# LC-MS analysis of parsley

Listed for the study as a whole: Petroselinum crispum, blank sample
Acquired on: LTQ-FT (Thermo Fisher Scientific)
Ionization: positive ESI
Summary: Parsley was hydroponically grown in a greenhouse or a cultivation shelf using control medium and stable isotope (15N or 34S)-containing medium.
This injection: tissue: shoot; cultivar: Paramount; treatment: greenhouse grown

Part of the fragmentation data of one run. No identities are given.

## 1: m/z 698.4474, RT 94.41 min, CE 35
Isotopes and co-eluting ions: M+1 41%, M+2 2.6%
# m/z|intensità
502.4463|100
646.3600|73
501.3470|32
663.8085|17
664.4655|17
681.3870|15
628.3879|9
410.2032|8
455.3325|7
612.8181|6
625.5489|6
347.0787|5
609.3232|5
493.5305|5
652.8727|5
381.3156|5
662.9385|4
624.8354|4

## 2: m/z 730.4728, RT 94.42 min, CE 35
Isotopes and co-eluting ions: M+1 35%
# m/z|intensità
533.3263|100
677.3776|84
501.5059|43
694.7391|35
663.3547|21
695.4815|10
483.5425|10
645.4995|10
475.4120|9
409.2308|7
693.7505|6
712.7679|5
349.2509|5
465.9027|5
532.2543|5
711.9791|4
227.2271|4
599.6589|4

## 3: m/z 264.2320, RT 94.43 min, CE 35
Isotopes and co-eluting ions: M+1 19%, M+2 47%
# m/z|intensità
205.1253|100
121.0504|3

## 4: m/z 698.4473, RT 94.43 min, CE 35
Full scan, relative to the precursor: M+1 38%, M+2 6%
# m/z|intensità
646.3929|100
502.4156|77
645.7001|33
664.1035|31
681.3284|24
682.3818|14
625.4244|12
639.3816|11
529.2497|10
541.3604|9
663.2119|7
369.2734|7
595.4079|6
567.5876|6
520.4810|5
403.4073|5
456.2283|5
628.3245|5

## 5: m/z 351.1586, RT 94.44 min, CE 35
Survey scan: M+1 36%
# m/z|intensità
190.9640|100
177.0196|49
229.1048|35
193.0853|22
333.2870|16
323.2271|15
217.0945|3
187.0819|3

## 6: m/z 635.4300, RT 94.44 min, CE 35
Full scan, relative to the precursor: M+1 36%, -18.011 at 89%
# m/z|intensità
618.4395|100
528.9482|99
495.4481|74
439.1005|39
619.1874|32
341.1666|29
280.2289|19
506.0898|16
322.9398|14
271.1922|13
234.9512|13
263.2000|12
299.1506|11
548.5362|11
391.1689|10
380.1472|10
508.9151|9
362.2801|8

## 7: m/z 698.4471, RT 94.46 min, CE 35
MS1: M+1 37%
# m/z|intensità
646.3922|100
502.4913|78
664.0076|25
645.4314|19
681.7168|9
664.6948|9
628.5491|7
680.7138|7
500.6110|7
662.8137|6
484.5319|5
339.0202|5
433.3319|4
392.2972|4
465.6874|4
580.4774|4
610.5624|4
447.3438|4

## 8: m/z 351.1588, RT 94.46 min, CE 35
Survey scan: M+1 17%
# m/z|intensità
190.9384|100
177.0373|45
229.1097|33
193.0946|20
323.2323|17
333.2331|15
187.1113|4

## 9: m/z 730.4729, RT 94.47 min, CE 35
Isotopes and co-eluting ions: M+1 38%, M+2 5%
# m/z|intensità
533.3972|100
677.3876|93
501.4609|39
695.0016|18
711.7466|14
663.1528|12
694.3113|12
483.2339|12
627.4376|10
712.6945|6
670.5480|6
475.5748|6
644.8593|5
283.2238|5
401.2429|4
503.0848|4
376.3289|4
630.3514|4

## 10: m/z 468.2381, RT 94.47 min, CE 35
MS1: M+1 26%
# m/z|intensità
451.2441|100
305.2918|71
381.1468|39
409.2102|26
347.1901|26
267.1125|22
405.4771|20
307.2803|19
413.2317|18
297.1920|18
265.1865|17
410.9040|17
343.1503|14
368.4279|14
441.3478|13
223.1318|13
293.1034|12
295.1915|12

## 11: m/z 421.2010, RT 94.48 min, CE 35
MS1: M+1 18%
# m/z|intensità
403.2716|100
245.1447|49
247.1305|25
298.9659|20
337.2502|19
177.1081|18
233.1459|17
219.1040|14
163.0494|13
201.0885|11
385.3014|10
319.2215|9
229.0902|9
187.1855|9
217.0365|8
261.1573|8
393.4062|7
363.2520|7

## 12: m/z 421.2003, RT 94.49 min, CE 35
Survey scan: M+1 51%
# m/z|intensità
403.2840|100
245.1122|48
299.0747|25
247.1045|20
337.1808|18
319.2432|14
219.0911|13
162.9893|13
228.9724|12
233.1443|12
201.0683|12
177.1188|11
261.0549|9
217.1256|8
393.2677|8
175.1351|8
363.2661|7
385.0695|7

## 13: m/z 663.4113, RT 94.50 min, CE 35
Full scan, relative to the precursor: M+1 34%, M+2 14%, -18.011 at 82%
# m/z|intensità
645.3555|100
501.3583|46
503.3891|41
627.3282|35
333.2339|33
644.6143|30
607.3382|28
575.6494|20
603.3059|20
267.1550|17
609.6736|16
433.1757|13
307.3093|12
471.0431|12
337.1436|12
585.4255|11
393.4247|10
413.3163|10

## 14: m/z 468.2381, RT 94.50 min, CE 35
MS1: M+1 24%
# m/z|intensità
451.1860|100
305.1885|40
339.1299|26
454.2059|21
381.3697|21
423.4136|20
409.3946|17
450.2457|14
287.2002|13
327.0793|12
422.7139|12
239.1577|11
242.1897|9
255.1409|9
411.2083|9
368.3182|9
254.2426|8
407.1405|8

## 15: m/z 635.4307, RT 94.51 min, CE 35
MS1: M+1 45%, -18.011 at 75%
# m/z|intensità
528.6714|100
618.3047|64
341.1813|55
439.1252|49
619.0001|36
576.3857|20
402.0264|17
251.2693|14
495.9029|14
463.5521|13
495.1948|12
277.2934|11
600.2704|11
295.2963|11
601.2372|10
297.1718|10
279.1957|10
579.5502|9

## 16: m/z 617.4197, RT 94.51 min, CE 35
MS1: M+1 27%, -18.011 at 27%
# m/z|intensità
601.3647|100
583.2739|71
559.4091|57
531.2829|29
573.2364|26
461.6636|21
255.2410|20
475.2981|19
561.1288|18
430.0056|16
359.9224|16
544.4809|15
557.4919|15
524.4218|14
368.2617|14
447.4396|14
221.1718|13
419.3420|13

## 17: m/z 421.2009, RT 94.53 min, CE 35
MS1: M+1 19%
# m/z|intensità
403.2725|100
245.1047|55
299.1430|22
337.2330|19
247.2075|15
162.9699|13
176.9727|13
260.9202|12
201.0182|12
233.1011|11
219.1005|11
187.1162|11
319.2022|10
229.0693|9
317.1571|9
217.2147|7
385.1425|7
393.2946|6

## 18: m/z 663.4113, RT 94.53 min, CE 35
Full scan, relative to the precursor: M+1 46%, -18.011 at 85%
# m/z|intensità
645.5080|100
501.4845|33
627.5045|31
607.1842|22
333.2529|19
503.4114|19
267.3335|17
644.7141|16
519.3961|13
617.3448|12
433.2830|11
603.4381|11
551.4693|10
307.2653|10
533.3643|10
487.3215|8
285.3326|8
435.2924|8

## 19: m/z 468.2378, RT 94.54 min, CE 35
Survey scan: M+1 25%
# m/z|intensità
451.1456|100
305.2297|80
395.1952|65
283.0937|57
409.2456|55
381.2842|38
407.3186|33
368.9069|32
325.1455|29
241.0340|27
450.3721|21
425.4104|20
293.1217|19
281.1721|17
335.2435|17
411.2882|15
367.3583|15
253.2223|15

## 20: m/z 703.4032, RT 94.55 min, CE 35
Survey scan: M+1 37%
# m/z|intensità
491.2469|100
453.2706|28

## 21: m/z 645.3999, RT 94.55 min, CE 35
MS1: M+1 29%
# m/z|intensità
627.4882|100
609.4235|54
433.2688|42
585.4429|33
415.2758|28
269.2335|23
323.2261|21
395.2112|18
341.1901|18
591.4321|16
377.2753|15
501.4161|14
359.2960|13
571.4221|10
313.1873|10
307.1319|10
317.2920|9
311.2945|9

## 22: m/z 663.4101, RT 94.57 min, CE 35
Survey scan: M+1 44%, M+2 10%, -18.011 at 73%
# m/z|intensità
645.3511|100
503.3388|28
501.4883|27
627.3130|23
607.4182|22
603.3785|11
269.1768|9
617.2594|7
551.4976|7
333.0831|7
459.2807|7
413.0863|6
553.6419|6
471.2592|6
609.4017|5
605.0860|5
578.5427|5
529.5858|5

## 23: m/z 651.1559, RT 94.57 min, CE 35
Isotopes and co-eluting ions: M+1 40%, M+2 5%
# m/z|intensità
271.0360|100
519.1143|65
565.1458|6
433.0467|5
475.1412|4

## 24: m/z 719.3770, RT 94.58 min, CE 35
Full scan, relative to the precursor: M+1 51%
# m/z|intensità
507.2582|100
475.4640|69
700.6829|64
701.4517|60
469.1413|49
661.8470|48
659.4323|43
687.3687|42
499.2601|34
351.4092|31
520.8277|30
277.3115|28
521.6404|26
357.2874|25
645.3434|25
417.1842|21
491.4022|20
369.2056|20

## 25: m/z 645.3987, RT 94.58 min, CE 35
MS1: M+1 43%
# m/z|intensità
627.4948|100
433.3710|49
609.4165|43
415.3687|43
359.3088|29
341.3040|25
395.1232|23
501.3813|18
571.4245|18
591.3014|15
323.2991|14
307.3222|12
585.3804|11
339.3628|10
471.2992|9
357.4323|9
215.2453|8
245.1427|8

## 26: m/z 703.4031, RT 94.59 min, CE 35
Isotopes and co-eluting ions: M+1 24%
# m/z|intensità
491.3096|100
453.2457|27

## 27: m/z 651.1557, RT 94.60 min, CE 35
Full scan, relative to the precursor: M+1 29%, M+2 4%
# m/z|intensità
271.0420|100
519.1241|61
565.1465|6
433.0477|5
475.2044|4

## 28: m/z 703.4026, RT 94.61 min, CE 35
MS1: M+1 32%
# m/z|intensità
491.2689|100
453.3690|30

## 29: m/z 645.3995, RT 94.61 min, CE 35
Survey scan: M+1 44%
# m/z|intensità
627.3421|100
609.4155|60
433.3060|36
341.2835|25
269.1171|23
359.0920|20
395.2209|19
415.3671|17
323.1906|16
585.4462|16
339.2321|13
571.3607|12
591.5595|12
499.3932|12
305.2055|11
225.2178|8
501.3914|8
599.3056|7

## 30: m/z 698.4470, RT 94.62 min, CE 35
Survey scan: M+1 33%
# m/z|intensità
647.3592|100
503.4686|91
502.4827|41
501.3904|35
665.1967|17
439.3531|15
415.3105|10
485.4001|10
683.3414|10
598.6475|10
664.0866|9
629.3082|9
554.2444|9
448.2506|9
641.4364|8
487.4370|8
681.3517|8
682.1571|8

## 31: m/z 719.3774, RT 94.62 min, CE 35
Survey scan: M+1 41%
# m/z|intensità
701.5488|100
475.4127|96
507.2576|89
469.2834|63
661.4058|42
491.4320|39
659.4653|36
700.6921|36
305.1516|35
465.2015|32
501.2841|32
637.6140|30
537.1772|30
631.0967|28
615.4136|25
567.4741|21
639.8079|19
685.6931|19

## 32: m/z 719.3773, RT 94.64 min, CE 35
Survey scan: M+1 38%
# m/z|intensità
659.3613|100
700.8630|87
475.4468|81
507.3668|58
469.1086|55
701.6002|54
658.6716|47
244.9864|36
631.5359|33
682.8089|33
660.4093|32
325.2674|28
547.6320|28
661.4094|25
656.7437|25
271.0955|23
473.1551|23
686.2260|22

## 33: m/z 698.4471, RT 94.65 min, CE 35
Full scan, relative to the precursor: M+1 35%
# m/z|intensità
503.4976|100
647.3991|74
502.4515|38
665.2631|26
682.6426|16
483.4743|16
367.3711|13
434.2849|11
444.3439|11
430.8105|11
629.5688|11
331.1813|11
504.3385|10
611.4902|10
594.3423|9
404.4963|7
409.4383|7
412.3799|7

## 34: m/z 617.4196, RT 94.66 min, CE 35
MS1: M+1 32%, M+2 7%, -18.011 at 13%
# m/z|intensità
600.3233|100
582.3877|49
233.1875|19
301.3095|16
414.3514|14
432.2560|13
560.2986|12
458.0810|11
220.9873|11
259.3018|11
555.5014|10
270.2633|9
365.2272|9
271.2100|9
516.6658|9
310.3526|8
251.3003|8
383.4365|8

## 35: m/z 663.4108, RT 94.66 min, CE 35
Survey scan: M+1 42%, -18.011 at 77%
# m/z|intensità
646.4991|100
502.4376|42
610.6541|30
645.7030|30
628.4184|27
608.3609|26
504.3679|15
309.2928|14
434.3647|13
499.8498|13
520.2378|12
411.9922|11
603.4549|10
472.3012|10
305.3519|10
311.3887|10
449.1783|9
285.1976|9

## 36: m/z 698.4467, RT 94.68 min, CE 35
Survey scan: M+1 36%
# m/z|intensità
501.3401|100
645.3045|41
663.2645|10
483.3560|7
627.4095|4

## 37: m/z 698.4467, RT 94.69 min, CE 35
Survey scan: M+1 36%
# m/z|intensità
665.2045|100
647.2812|98
503.3177|86
502.3431|36
501.2348|32
618.4811|18
565.3900|14
645.7142|14
683.2196|13
447.4661|13
626.0883|13
611.4641|12
319.0010|11
410.9053|11
525.3401|11
533.7433|11
431.2341|10
273.1367|10

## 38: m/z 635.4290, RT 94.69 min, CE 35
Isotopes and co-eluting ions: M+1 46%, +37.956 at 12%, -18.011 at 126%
# m/z|intensità
617.7070|100
575.4912|24
589.6850|21
547.3951|19
463.3586|17
616.3845|15
309.3037|14
535.2082|12
255.0144|11
475.0599|11
599.2559|11
461.4541|11
618.4934|10
591.6155|10
291.1055|9
577.4911|9
576.3127|9
411.0363|9

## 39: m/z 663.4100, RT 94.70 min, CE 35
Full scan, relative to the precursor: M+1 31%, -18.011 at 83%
# m/z|intensità
646.3972|100
502.3238|29
610.5426|28
645.6307|27
628.5991|24
309.3237|19
592.5064|18
520.4658|18
501.5694|16
518.3123|14
414.6912|12
607.3654|10
605.8431|9
548.5311|9
448.9174|8
602.0195|7
334.0061|7
529.4440|7

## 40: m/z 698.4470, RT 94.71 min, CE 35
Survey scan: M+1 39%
# m/z|intensità
501.3857|100
645.3495|47
663.3229|10
483.4118|7
409.3565|4
662.5517|3

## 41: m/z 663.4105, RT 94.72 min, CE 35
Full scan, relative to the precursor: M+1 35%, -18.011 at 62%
# m/z|intensità
646.5036|100
628.5568|39
502.5098|39
608.4586|28
610.5532|27
309.2740|23
611.5175|20
645.5214|20
501.7834|19
627.3391|17
520.5276|17
504.5776|14
334.2307|13
572.6239|13
267.1328|12
439.1176|11
534.5400|11
307.1585|11

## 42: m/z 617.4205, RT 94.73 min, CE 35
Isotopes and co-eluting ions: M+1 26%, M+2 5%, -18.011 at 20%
# m/z|intensità
599.3883|100
431.4119|20
559.4749|17
581.4234|14
600.4874|11
375.2704|8
571.4398|7
507.4481|7
443.0695|7
445.4250|7
497.0934|6
573.5321|6
408.9539|6
221.0495|6
181.0489|5
391.3082|5
335.2771|5
598.7593|5

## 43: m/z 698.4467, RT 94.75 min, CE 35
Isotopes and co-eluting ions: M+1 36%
# m/z|intensità
501.4700|100
645.3517|46
663.1683|13
483.4534|8
307.2674|5
627.3774|4
409.3764|3

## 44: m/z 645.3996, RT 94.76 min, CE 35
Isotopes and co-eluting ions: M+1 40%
# m/z|intensità
628.5605|100
610.3254|57
627.8133|29
434.2774|24
433.3534|20
554.2463|19
269.2485|18
395.2023|18
396.2507|18
416.2927|16
502.6142|15
340.3582|13
305.2517|12
360.2742|12
415.2930|12
586.5289|11
342.3777|11
270.2647|11

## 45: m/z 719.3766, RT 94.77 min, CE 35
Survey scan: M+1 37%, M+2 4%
# m/z|intensità
507.1450|100
702.4282|33
701.3430|25
508.2453|25
659.7216|21
631.4698|17
491.4599|11
603.5471|10
675.6356|10
469.0566|10
590.2479|9
337.2903|9
436.7600|8
476.5709|8
591.2739|7
450.4177|7
498.9616|6
363.3386|6

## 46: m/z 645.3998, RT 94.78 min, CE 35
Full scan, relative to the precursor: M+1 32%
# m/z|intensità
628.4551|100
610.3048|53
269.3342|34
434.3347|29
342.3636|25
360.3920|23
416.3773|21
341.3563|21
270.2653|17
324.1927|16
502.4004|12
500.5058|12
359.3176|11
433.3797|11
395.2699|10
396.3301|9
586.4175|9
415.2396|9

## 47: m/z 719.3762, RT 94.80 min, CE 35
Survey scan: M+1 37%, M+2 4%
# m/z|intensità
507.2203|100
508.2106|39
702.5032|38
701.6089|33
574.3637|24
469.2860|24
659.5126|23
662.3240|21
657.4070|15
661.5276|15
470.3582|13
682.3905|13
619.6602|10
476.3841|10
585.9660|9
660.4789|9
414.4055|8
632.8478|7

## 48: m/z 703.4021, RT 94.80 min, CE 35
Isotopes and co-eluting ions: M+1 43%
# m/z|intensità
491.2766|100
492.2985|31
453.2756|27
454.3207|8
686.4581|5

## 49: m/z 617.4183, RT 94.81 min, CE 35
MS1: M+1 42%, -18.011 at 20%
# m/z|intensità
599.3951|100
431.3954|24
543.1952|12
223.1954|10
377.3676|9
413.2806|9
355.2092|8
581.6853|8
529.4393|7
397.3418|7
181.0758|7
575.6297|7
598.7062|7
535.4963|7
580.8464|7
557.4958|7
441.2400|6
391.2461|6

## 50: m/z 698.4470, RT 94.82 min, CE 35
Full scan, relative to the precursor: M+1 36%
# m/z|intensità
502.4741|100
646.4315|63
501.4958|20
664.2672|17
639.3578|16
681.4420|15
645.3438|9
307.2655|8
337.3520|6
599.1282|6
663.3766|6
255.3061|5
394.9384|5
445.1808|5
519.0986|5
625.1610|5
392.0273|5
527.3504|4

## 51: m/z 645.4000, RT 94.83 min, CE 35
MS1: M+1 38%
# m/z|intensità
628.5597|100
610.4686|70
627.8902|28
342.2523|27
434.2709|26
433.2694|18
395.4273|18
416.3304|18
269.0767|15
592.4870|15
502.4257|14
572.5165|13
396.3061|13
360.3407|12
359.3063|12
270.1649|12
536.3087|12
341.3262|11

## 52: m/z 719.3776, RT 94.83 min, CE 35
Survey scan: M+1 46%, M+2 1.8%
# m/z|intensità
507.2092|100
508.3427|47
469.2351|29
701.7607|27
547.5646|21
659.5888|20
661.5803|19
228.0180|15
631.4916|15
703.4671|15
656.3080|14
657.3272|14
553.5533|13
430.7924|11
341.0745|11
685.0469|11
676.3472|9
319.0465|9

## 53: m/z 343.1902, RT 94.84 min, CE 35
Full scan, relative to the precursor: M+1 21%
# m/z|intensità
191.0848|100
325.2352|36
324.3015|19
314.3550|8

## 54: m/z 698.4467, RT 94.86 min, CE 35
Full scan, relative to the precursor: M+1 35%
# m/z|intensità
502.5156|100
646.3917|100
501.1862|42
664.4379|17
663.7067|12
484.5013|11
681.3746|10
628.3219|7
597.5333|7
508.9691|7
450.3498|7
269.2798|6
639.4487|6
655.3764|5
661.1038|5
667.3763|4
434.3427|4
417.4097|4

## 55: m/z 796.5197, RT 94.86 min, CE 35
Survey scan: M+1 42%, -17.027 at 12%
# m/z|intensità
761.3052|100
581.3693|61
599.4458|50
758.2859|19
534.6084|17
750.4893|17
507.2084|15
765.3080|13
736.4747|13
778.4265|12
766.4114|12
614.3087|12
747.1141|12
586.5635|12
708.3947|11
405.2953|11
680.6888|11
729.2213|10

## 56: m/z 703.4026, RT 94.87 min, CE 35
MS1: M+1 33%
# m/z|intensità
491.3260|100
453.2684|28
492.3036|28
454.2236|6
686.5305|4

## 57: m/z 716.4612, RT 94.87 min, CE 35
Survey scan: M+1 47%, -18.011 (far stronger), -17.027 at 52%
# m/z|intensità
698.9559|100
681.3008|56
699.8065|51
580.5379|36
644.0406|28
602.4719|26
611.5682|25
561.0851|23
697.9299|22
386.2182|21
598.0945|21
583.9252|21
472.2567|20
438.7576|20
415.3013|20
371.6746|19
663.2280|19
280.7602|18

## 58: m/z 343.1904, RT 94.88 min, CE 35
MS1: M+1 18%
# m/z|intensità
191.0297|100
325.3091|29
324.3677|12
314.3144|8

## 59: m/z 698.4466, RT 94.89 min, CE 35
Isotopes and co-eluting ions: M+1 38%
# m/z|intensità
646.5236|100
502.3822|95
501.5073|35
664.4620|30
641.2958|16
307.3145|9
645.3683|9
351.3764|9
405.3217|9
681.5175|8
629.9791|7
569.4031|7
363.3574|7
425.3995|6
392.2330|6
609.4393|5
484.2793|5
410.7228|5

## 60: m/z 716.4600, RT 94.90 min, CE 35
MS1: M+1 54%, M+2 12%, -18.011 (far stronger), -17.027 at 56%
# m/z|intensità
698.7258|100
697.7997|95
680.6207|86
667.3578|79
349.1820|67
544.5783|67
657.6188|64
612.1635|63
253.0312|61
628.5628|59
470.3135|55
452.4880|48
333.4090|45
632.3891|44
377.0848|34
534.0369|32
590.9316|31
219.1391|31

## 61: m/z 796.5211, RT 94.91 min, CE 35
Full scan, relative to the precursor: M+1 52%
# m/z|intensità
581.3734|100
599.3568|88
778.4551|23
331.2723|23
634.0143|20
606.6889|17
524.4908|17
614.1047|16
722.0954|16
477.2041|15
761.0912|13
507.6036|13
394.8489|12
715.6299|12
448.1862|12
662.5108|10
367.0438|10
543.0515|10

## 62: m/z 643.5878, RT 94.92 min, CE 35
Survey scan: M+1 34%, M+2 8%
# m/z|intensità
625.4257|100
607.4307|59
336.4182|53
341.3831|43
353.1746|40
543.6083|40
378.1725|37
445.3298|33
453.2425|32
488.8646|30
424.8937|29
394.6963|28
585.7335|24
325.1429|23
466.0549|20
300.2112|20
243.1537|19
475.4031|19

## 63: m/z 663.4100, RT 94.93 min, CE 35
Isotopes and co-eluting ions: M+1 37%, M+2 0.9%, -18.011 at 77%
# m/z|intensità
645.3110|100
501.4474|42
627.4500|28
609.4850|15
519.4384|13
307.3159|12
214.9757|11
411.3397|9
415.3266|9
517.3763|9
267.2098|8
359.1275|7
309.3430|7
269.2332|6
585.3860|6
343.1812|6
233.1439|5
601.7737|5

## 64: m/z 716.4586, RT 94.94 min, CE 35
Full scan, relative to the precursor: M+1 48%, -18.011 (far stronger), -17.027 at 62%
# m/z|intensità
698.2386|100
658.0353|32
635.1422|30
649.3575|28
378.1479|27
419.4001|22
383.4337|22
680.4648|20
610.2979|19
503.4109|19
294.8625|18
497.7900|17
684.6094|17
699.2012|17
628.4306|16
629.2329|15
557.9288|15
617.2665|14

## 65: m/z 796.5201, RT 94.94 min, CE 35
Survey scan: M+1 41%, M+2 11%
# m/z|intensità
599.1706|100
581.4939|79
760.9237|57
737.3134|31
761.7028|29
779.2126|25
778.4371|23
349.2682|22
743.4351|22
510.2441|18
548.2947|17
634.5508|17
656.6769|14
753.1912|13
451.3523|13
433.1973|12
427.0862|12
710.6252|12

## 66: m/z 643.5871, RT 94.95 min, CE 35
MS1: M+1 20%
# m/z|intensità
625.3878|100
370.8824|27
439.2131|25
626.4046|21
255.0280|20
511.5353|19
458.2486|15
556.3155|14
369.2666|14
615.1960|14
594.1547|14
221.0962|14
249.1856|13
499.3915|12
545.4182|12
609.1936|12
583.1014|11
311.2173|11

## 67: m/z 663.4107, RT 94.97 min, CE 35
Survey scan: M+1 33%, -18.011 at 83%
# m/z|intensità
645.4014|100
501.4049|48
627.4614|35
609.4043|15
519.4507|15
267.1212|14
307.2509|11
433.2521|10
585.2938|7
413.3350|7
269.2429|7
341.3286|6
499.3875|6
529.6014|5
517.3880|5
503.3034|5
309.2029|5
377.2350|5

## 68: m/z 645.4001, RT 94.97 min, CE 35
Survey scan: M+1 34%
# m/z|intensità
627.3571|100
609.4219|58
433.2857|43
341.2717|36
415.3796|25
269.1716|25
359.3218|24
395.1937|22
323.2361|19
339.2590|14
501.4183|13
591.3741|12
307.2450|11
305.2508|11
267.2461|10
377.2925|9
397.2956|9
585.4357|8

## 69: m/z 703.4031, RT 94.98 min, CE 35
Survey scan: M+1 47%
# m/z|intensità
491.3159|100
453.2825|28

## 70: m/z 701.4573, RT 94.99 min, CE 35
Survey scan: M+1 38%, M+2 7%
# m/z|intensità
569.2684|100
587.3996|80
469.2962|70
471.3777|67
627.1534|61
655.2559|59
549.3250|49
648.5462|46
683.3231|46
664.8152|44
684.2823|41
504.4775|39
657.5721|37
585.4599|34
250.8868|31
370.1826|31
573.5074|30
613.8627|30

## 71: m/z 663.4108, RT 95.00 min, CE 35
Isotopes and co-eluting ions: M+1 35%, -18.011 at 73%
# m/z|intensità
645.3188|100
501.4206|54
627.3762|37
609.4399|21
267.2145|19
269.2571|13
519.4502|13
411.2172|12
307.1929|11
529.4099|11
309.3184|9
499.4443|8
415.3898|8
451.2921|7
571.2673|7
483.4385|6
413.2352|6
607.1526|6

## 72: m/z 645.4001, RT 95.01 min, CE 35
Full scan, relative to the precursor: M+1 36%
# m/z|intensità
627.3157|100
609.4421|58
433.2001|44
341.2894|28
415.3240|27
395.2313|27
269.1258|25
359.3382|21
501.4274|16
323.3030|15
339.2524|12
591.5310|11
571.4020|10
305.2896|9
307.3607|9
397.3317|8
195.1378|7
597.4735|7

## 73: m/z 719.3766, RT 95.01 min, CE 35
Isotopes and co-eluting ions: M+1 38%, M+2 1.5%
# m/z|intensità
507.2682|100
700.6655|32
469.3262|29
701.4622|16
446.9849|11
683.0156|11
467.8922|9
659.6822|8
441.3172|8
379.2452|7
673.3573|7
443.2278|7
619.4775|7
390.7839|7
492.5658|7
583.6486|7
491.1489|6
535.3234|6

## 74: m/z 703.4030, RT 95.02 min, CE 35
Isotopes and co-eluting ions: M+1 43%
# m/z|intensità
491.3033|100
453.2819|28
